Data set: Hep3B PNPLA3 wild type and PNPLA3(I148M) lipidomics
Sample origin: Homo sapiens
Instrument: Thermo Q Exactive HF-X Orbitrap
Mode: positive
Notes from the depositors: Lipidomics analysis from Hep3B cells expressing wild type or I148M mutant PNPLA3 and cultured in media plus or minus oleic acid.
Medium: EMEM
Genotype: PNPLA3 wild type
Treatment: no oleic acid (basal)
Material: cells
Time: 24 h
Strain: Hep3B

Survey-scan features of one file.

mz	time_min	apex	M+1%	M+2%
226.9513	0.87	3.5e6	-	-
294.9387	0.87	6.5e5	-	-
202.1800	0.87	6.2e5	12	-
261.1306	0.88	5.0e6	12	-
305.1567	0.88	1.3e6	13	-
256.1752	0.88	1.2e6	-	-
258.1099	0.88	1.2e6	-	-
300.2014	0.88	7.0e5	13	-
245.0994	0.88	5.0e5	-	-
362.9259	0.88	4.9e5	-	-
414.3363	0.90	1.5e6	28	-
231.1201	0.90	1.1e6	10	-
245.1358	0.90	1.0e6	-	-
275.1462	0.90	9.0e5	-	-
213.1096	0.91	2.3e6	10	-
201.1096	0.91	1.1e6	14	-
243.1201	0.93	1.1e6	-	-
259.1514	0.93	1.1e6	-	-
257.1357	0.95	6.0e6	11	3
271.1514	0.95	1.9e6	11	-
239.1487	0.95	1.9e6	12	8
284.1180	0.95	8.4e5	29	-
209.2011	0.95	6.0e5	-	-
255.1201	0.95	5.1e5	-	-
329.1932	0.95	5.0e5	-	-
398.3414	0.96	5.4e6	35	5
229.1409	0.96	5.3e6	13	-
331.2087	0.96	3.7e6	18	-
315.1776	0.96	2.3e6	14	19
233.0783	0.96	1.8e6	8	-
615.4866	0.96	7.9e5	-	-
267.1565	0.96	7.5e5	-	-
301.1619	0.96	7.1e5	-	-
315.0837	0.96	6.7e5	-	-
240.1804	0.96	6.6e5	-	-
389.2503	0.96	6.2e5	16	-
212.1491	0.96	6.2e5	-	-
703.5390	0.96	5.3e5	21	-
309.1670	0.96	5.3e5	-	-
251.1851	0.98	5.0e6	12	-
